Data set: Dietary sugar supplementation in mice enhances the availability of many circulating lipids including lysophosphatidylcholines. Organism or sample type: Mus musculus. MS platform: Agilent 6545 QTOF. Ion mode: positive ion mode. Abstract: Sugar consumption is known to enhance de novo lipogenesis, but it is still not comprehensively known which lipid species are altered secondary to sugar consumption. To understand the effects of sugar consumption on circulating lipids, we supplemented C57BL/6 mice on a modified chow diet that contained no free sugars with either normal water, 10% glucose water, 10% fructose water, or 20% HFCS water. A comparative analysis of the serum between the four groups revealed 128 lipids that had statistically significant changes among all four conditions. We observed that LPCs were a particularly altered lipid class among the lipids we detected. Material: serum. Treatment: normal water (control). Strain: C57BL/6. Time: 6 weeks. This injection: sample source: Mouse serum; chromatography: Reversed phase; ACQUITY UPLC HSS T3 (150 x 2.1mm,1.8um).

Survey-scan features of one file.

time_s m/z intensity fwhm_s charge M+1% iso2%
80 200.1 5.4e2 4 - - -
80 222.1 3.9e2 9 - - -
80 212.1 3.8e2 2 - - -
81 305.2 1.8e3 2 - - -
81 160.1 1.7e3 4 - - -
81 349.2 1.5e3 2 - - -
81 154.1 1.4e3 5 - - -
81 151.1 1.2e3 9 - - -
81 185.1 1.1e3 4 - - -
81 433.2 1.0e3 3 - - -
81 196.1 7.5e2 5 - - -
81 156.1 7.2e2 2 - - -
81 198.1 7.1e2 4 - - -
81 358.2 7.0e2 7 - - -
81 622.4 6.2e2 5 - - -
81 198.1 5.9e2 6 - - -
81 199.1 4.5e2 5 - - -
81 208.1 4.3e2 5 - - -
81 189.1 4.2e2 16 - - -
81 242.2 3.9e2 4 - - -
81 159.1 3.8e2 8 - - -
81 304.1 3.6e2 8 - - -
81 203.1 3.1e2 3 - - -
81 210.1 3.1e2 5 - - -
81 164.1 1.8e3 2 - - -
81 154.1 1.3e3 5 - - -
81 152.1 1.2e3 5 - - -
81 696.4 1.2e3 6 - - -
81 363.1 1.1e3 4 - - -
81 599.4 1.1e3 3 - - -
81 235.2 1.0e3 5 - - -
81 232.1 9.3e2 3 - - -
81 170.1 7.7e2 3 - - -
81 197.1 7.5e2 4 - - -
81 740.5 7.4e2 5 - - -
81 297.1 6.8e2 8 - - -
81 253.1 6.2e2 5 - - -
81 207.1 5.5e2 8 - - -
81 201.1 5.2e2 5 - - -
81 179.1 5.1e2 7 - - -
81 212.1 4.9e2 5 - - -
81 262.2 4.9e2 5 - - -
81 178.1 4.8e2 4 - - -
81 199.1 4.5e2 3 - - -
81 341.1 4.5e2 4 - - -
81 188.1 4.5e2 5 - - -
81 187.1 4.1e2 2 - - -
81 189.1 3.6e2 2 - - -
81 547.3 3.4e2 6 - - -
81 187.1 2.9e2 4 - - -
82 275.1 1.6e3 2 - - -
82 166.1 1.3e3 7 - - -
82 216.2 8.7e2 5 - - -
82 550.3 8.1e2 7 1 51 -
82 534.3 7.9e2 6 - - -
82 153.1 7.5e2 9 - - -
82 169.1 7.4e2 5 - - -
82 151.1 7.1e2 6 - - -
82 180.1 7.0e2 6 - - -
82 407.2 6.6e2 7 - - -
82 181.1 6.2e2 7 - - -
82 264.9 4.7e2 2 - - -
82 197.2 4.3e2 4 - - -
82 784.5 4.3e2 4 - - -
82 460.3 4.2e2 8 - - -
82 666.4 4.2e2 5 - - -
82 638.4 4.1e2 7 - - -
82 198.2 4.0e2 3 - - -
82 175.1 3.7e2 8 - - -
82 224.1 3.7e2 6 - - -
82 173.1 3.7e2 5 - - -
82 234.1 3.2e2 6 - - -
82 426.2 1.1e3 2 - - -
82 184.1 7.7e2 4 - - -
82 246.2 6.8e2 3 - - -
82 172.1 4.9e2 6 - - -
82 215.1 4.4e2 7 - - -
82 226.2 4.1e2 4 - - -
82 187.1 4.0e2 6 - - -
82 467.3 3.8e2 2 - - -
82 682.4 3.5e2 4 - - -
82 301.2 3.5e2 3 - - -
82 238.2 3.5e2 4 - - -
83 158.1 1.7e3 4 - - -
83 247.1 1.5e3 5 - - -
83 214.1 1.4e3 4 - - -
83 226.1 1.1e3 3 - - -
83 195.2 9.2e2 6 - - -
83 348.1 7.2e2 2 - - -
83 402.2 6.8e2 7 - - -
83 213.1 4.9e2 3 - - -
83 175.1 4.1e2 3 - - -
83 252.2 3.8e2 5 - - -
83 595.4 3.8e2 4 - - -
83 425.2 3.4e2 5 - - -
83 428.3 3.3e2 4 - - -
83 231.1 1.8e3 7 - - -
83 242.1 1.1e3 5 - - -
83 180.1 1.0e3 6 - - -
83 490.3 7.9e2 6 - - -
83 657.4 7.6e2 5 - - -
83 176.1 7.3e2 9 - - -
83 221.1 7.1e2 8 - - -
83 578.3 6.0e2 7 - - -
83 210.2 5.4e2 5 - - -
83 228.1 5.1e2 5 - - -
83 220.1 4.9e2 7 - - -
83 495.2 4.7e2 5 - - -
83 341.2 4.2e2 5 - - -
83 384.2 4.2e2 6 - - -
83 445.3 4.0e2 4 - - -
83 697.4 4.0e2 5 - - -
83 252.1 3.8e2 9 - - -
83 209.1 3.5e2 5 - - -
83 309.2 3.4e2 6 - - -
83 237.2 3.2e2 7 - - -
83 745.4 2.8e2 3 - - -
84 218.1 1.1e3 5 - - -
84 241.2 9.1e2 6 - - -
84 232.2 8.4e2 4 - - -
84 362.2 7.4e2 5 - - -
84 446.3 6.9e2 6 - - -
84 406.2 5.1e2 5 - - -
84 701.4 3.8e2 3 - - -
84 539.3 3.7e2 3 - - -
84 760.5 3.2e2 11 - - -
84 348.2 3.0e2 6 - - -
84 716.4 2.7e2 7 - - -
84 569.3 1.6e3 5 1 33 -
84 275.1 1.6e3 3 - - -
84 379.2 1.4e3 5 - - -
84 459.3 1.2e3 7 - - -
84 462.3 1.0e3 6 - - -
84 526.3 8.8e2 4 - - -
84 511.3 6.8e2 5 - - -
84 451.2 6.4e2 5 - - -
84 213.1 5.7e2 7 - - -
84 340.2 5.0e2 6 - - -
84 251.1 4.0e2 9 - - -
84 183.2 3.4e2 3 - - -
84 168.1 2.8e2 2 - - -
85 438.2 1.5e3 4 1 21 -
85 613.3 9.9e2 5 - - -
85 467.2 8.1e2 4 - - -
85 506.3 8.1e2 6 - - -
85 503.3 6.4e2 6 - - -
85 430.9 5.8e2 3 - - -
85 594.4 5.5e2 6 - - -
85 183.1 5.4e2 7 - - -
85 181.2 4.9e2 3 - - -
85 168.1 4.1e2 6 - - -
85 566.9 3.8e2 3 - - -
85 498.9 3.6e2 2 - - -
85 230.1 1.6e3 6 - - -
85 335.2 1.5e3 6 1 19 -
85 423.2 1.1e3 4 - - -
85 418.3 9.9e2 6 - - -
85 768.5 7.8e2 3 1 46 -
85 211.1 6.7e2 6 - - -
85 193.2 6.6e2 2 - - -
85 225.2 5.1e2 10 - - -
85 165.1 4.6e2 2 - - -
85 702.9 4.4e2 2 - - -
85 221.1 4.2e2 8 - - -
85 634.9 4.2e2 2 - - -
85 848.5 3.6e2 12 - - -
85 770.9 3.0e2 2 - - -
86 155.2 1.6e3 7 - - -
86 385.3 1.2e3 3 - - -
86 188.1 9.8e2 6 - - -
86 170.1 8.9e2 3 - - -
86 155.1 7.9e2 7 - - -
86 156.0 7.4e2 4 - - -
86 172.1 6.0e2 6 - - -
86 244.2 5.4e2 3 - - -
86 186.1 4.6e2 8 - - -
86 296.2 3.9e2 6 - - -
86 177.1 1.8e3 7 1 19 -
86 291.1 1.5e3 6 - - -
86 245.1 1.2e3 5 - - -
86 156.1 1.1e3 5 - - -
86 247.1 9.1e2 2 - - -
86 240.1 8.7e2 3 - - -
86 374.2 7.1e2 7 - - -
86 271.0 6.9e2 3 - - -
86 497.2 5.9e2 5 - - -
86 526.9 5.3e2 4 - - -
86 183.1 4.8e2 17 - - -
86 377.2 4.5e2 2 - - -
86 219.1 3.6e2 5 - - -
87 409.2 1.6e3 4 - - -
87 172.1 1.2e3 2 - - -
87 167.1 1.1e3 3 - - -
87 453.2 8.5e2 5 - - -
87 230.2 6.3e2 6 - - -
87 184.2 5.4e2 10 - - -
87 534.3 4.8e2 4 - - -
87 236.2 4.7e2 7 - - -
87 186.1 3.5e2 9 - - -
87 245.1 1.4e3 4 - - -
87 289.1 1.0e3 4 - - -
87 169.1 9.0e2 4 - - -
87 181.0 8.9e2 5 - - -
87 333.1 5.7e2 4 - - -
87 347.2 5.7e2 9 - - -
87 199.1 4.7e2 7 - - -
87 363.2 3.5e2 2 - - -
87 311.2 3.3e2 7 - - -
88 277.1 1.6e3 4 - - -
88 185.1 1.2e3 4 - - -
88 402.3 1.0e3 5 - - -
88 358.2 9.4e2 7 - - -
88 446.3 6.5e2 5 - - -
88 246.1 5.6e2 8 - - -
88 386.2 5.5e2 6 - - -
88 341.2 5.3e2 6 - - -
88 490.3 4.8e2 10 - - -
88 342.2 4.4e2 5 - - -
88 231.1 9.6e2 5 - - -
88 319.2 7.0e2 6 - - -
88 233.1 6.6e2 3 - - -
88 303.1 6.3e2 6 - - -
88 287.0 5.8e2 6 - - -
88 474.3 4.5e2 3 - - -
89 275.1 8.6e2 5 - - -
89 297.2 7.8e2 6 - - -
89 233.2 6.9e2 3 - - -
89 314.2 6.9e2 8 - - -
89 267.1 5.0e2 8 - - -
89 225.2 4.4e2 5 - - -
89 333.2 3.0e2 2 - - -
89 264.9 9.3e2 6 - - -
89 260.2 5.8e2 8 - - -
90 242.9 9.5e2 9 - - -
90 172.1 3.2e2 4 - - -
90 203.1 1.5e3 5 - - -
90 253.2 6.4e2 4 - - -
90 345.2 5.1e2 6 - - -
91 204.1 1.3e3 4 - - -
91 440.9 1.0e3 6 - - -
91 462.8 7.1e2 6 - - -
91 467.3 5.0e2 2 - - -
91 177.1 5.0e2 3 - - -
91 236.2 3.6e2 2 - - -
91 193.1 7.2e2 8 - - -
91 391.8 5.9e2 2 - - -
91 384.2 4.4e2 8 - - -
91 430.3 4.3e2 6 - - -
92 300.7 1.2e3 3 - - -
92 191.1 4.6e2 6 - - -
92 567.4 4.4e2 3 - - -
92 372.3 3.6e2 6 - - -
92 518.4 3.5e2 3 - - -
92 444.3 3.1e2 4 - - -
92 253.2 6.4e2 3 - - -
92 504.3 6.1e2 6 - - -
92 434.8 5.2e2 3 - - -
92 443.3 4.8e2 3 - - -
92 660.8 4.6e2 7 - - -
92 153.1 4.5e2 3 - - -
92 474.3 4.1e2 3 - - -
92 152.1 4.1e2 3 - - -
92 435.3 3.8e2 2 - - -
92 456.8 3.4e2 5 - - -
92 312.2 3.4e2 3 - - -
92 273.1 2.8e2 2 - - -
93 289.2 1.1e3 7 - - -
93 1051.7 7.6e2 4 1 58 -
93 245.1 6.8e2 2 - - -
93 175.1 6.1e2 9 - - -
93 340.2 5.8e2 4 - - -
93 400.3 5.4e2 4 - - -
93 576.4 5.0e2 6 - - -
93 250.2 5.0e2 4 - - -
93 347.2 4.2e2 2 - - -
93 416.3 3.9e2 6 - - -
93 386.3 3.9e2 7 - - -
93 302.2 3.7e2 5 - - -
93 638.8 5.3e2 11 - - -
93 223.1 4.5e2 6 - - -
94 356.2 6.3e2 6 - - -
94 616.8 6.1e2 22 - - -
94 202.2 5.9e2 6 - - -
94 166.1 4.4e2 10 - - -
94 370.2 3.8e2 6 - - -
94 533.4 2.7e2 3 - - -
94 351.6 1.3e3 5 - - -
94 238.1 1.1e3 6 - - -
94 287.1 6.6e2 7 - - -
94 320.2 6.1e2 5 - - -
94 792.8 5.9e2 102 - - -
94 414.3 3.9e2 6 - - -
94 159.1 2.9e2 4 - - -
95 990.7 4.3e2 13 - - -
95 194.1 4.3e2 13 - - -
95 296.2 4.2e2 2 - - -
95 206.1 3.9e2 3 - - -
95 223.1 3.8e2 5 - - -
95 167.2 4.5e2 8 - - -
95 814.8 4.2e2 14 - - -
95 488.3 4.0e2 5 - - -
95 264.2 3.5e2 5 - - -
95 516.3 3.5e2 4 - - -
95 204.2 3.4e2 2 - - -
96 215.1 1.5e3 6 - - -
96 418.9 1.1e3 27 - - -
96 257.2 3.5e2 3 - - -
96 207.1 3.0e2 3 - - -
96 237.1 1.0e3 5 - - -
96 444.3 4.6e2 4 - - -
96 181.1 4.4e2 7 - - -
96 198.1 3.4e2 2 - - -
96 610.8 2.8e2 7 - - -
97 309.2 9.9e2 2 - - -
97 345.2 9.4e2 3 - - -
97 400.3 4.8e2 6 - - -
97 251.2 4.7e2 3 - - -
97 241.1 4.7e2 3 - - -
97 329.2 4.3e2 7 - - -
97 472.3 4.2e2 7 - - -
97 281.2 3.7e2 4 - - -
97 258.1 2.8e2 3 - - -
97 211.1 1.2e3 8 - - -
97 197.1 1.0e3 6 - - -
97 255.2 5.0e2 6 - - -
97 428.3 4.7e2 9 - - -
97 263.2 4.2e2 5 - - -
97 804.5 4.0e2 7 - - -
97 265.1 3.8e2 2 - - -
97 202.2 3.7e2 4 - - -
97 212.1 3.3e2 5 - - -
97 295.2 3.3e2 3 - - -
97 760.5 3.2e2 22 - - -
97 848.5 3.1e2 9 - - -
98 431.2 1.5e3 6 - - -
98 251.2 7.1e2 5 - - -
98 216.2 5.0e2 6 - - -
98 670.4 4.2e2 5 - - -
98 204.2 3.9e2 3 - - -
98 892.5 3.4e2 5 - - -
98 296.2 1.8e3 7 - - -
98 345.2 9.3e2 3 - - -
98 179.1 6.1e2 8 - - -
98 212.2 5.5e2 3 - - -
98 323.2 4.2e2 6 - - -
98 278.2 4.2e2 9 - - -
98 315.1 3.9e2 12 - - -
98 160.1 3.2e2 4 - - -
98 344.2 3.2e2 3 - - -
98 458.3 2.7e2 3 - - -
99 159.1 1.3e3 6 - - -
99 237.0 3.6e2 8 - - -
99 175.1 3.1e2 4 - - -
99 257.1 1.2e3 7 - - -
99 258.1 3.6e2 7 - - -
100 251.1 1.0e3 7 - - -
100 181.2 4.2e2 9 - - -
100 184.2 7.1e2 2 - - -
100 297.2 3.9e2 4 - - -
101 192.1 1.2e3 8 - - -
101 282.3 3.9e2 7 - - -
101 1166.7 3.1e2 13 - - -
102 220.1 1.5e3 4 - - -
102 716.4 3.7e2 8 - - -
102 378.3 3.6e2 5 - - -
103 222.1 5.3e2 9 - - -
103 195.1 4.0e2 12 - - -
104 334.3 1.2e3 6 - - -
104 208.2 7.7e2 3 - - -
104 230.2 4.5e2 5 - - -
104 390.9 2.9e2 6 - - -
104 381.2 2.8e2 3 - - -
104 668.0 6.9e2 21 1 50 -
104 181.2 5.4e2 5 - - -
104 163.1 5.0e2 6 - - -
104 180.2 4.6e2 7 - - -
104 280.3 4.5e2 15 - - -
104 446.3 4.3e2 6 - - -
105 225.1 9.8e2 7 - - -
105 244.2 8.3e2 5 - - -
105 446.0 8.0e2 11 - - -
105 668.5 5.7e2 19 - - -
105 403.2 5.4e2 10 - - -
105 207.1 4.4e2 6 - - -
105 214.2 4.0e2 11 - - -
105 445.6 1.1e3 16 - - -
105 227.2 7.0e2 7 - - -
106 236.2 3.5e2 7 - - -
106 251.2 3.4e2 2 - - -
106 449.2 1.1e3 6 - - -
106 228.2 1.1e3 2 - - -
106 265.1 6.7e2 6 - - -
106 175.1 3.0e2 3 - - -
107 466.2 7.2e2 7 - - -
107 184.2 6.1e2 5 - - -
107 428.3 4.2e2 6 - - -
108 278.2 5.2e2 9 - - -
108 255.1 4.2e2 7 - - -
108 233.2 3.6e2 2 - - -
108 473.1 3.5e2 3 - - -
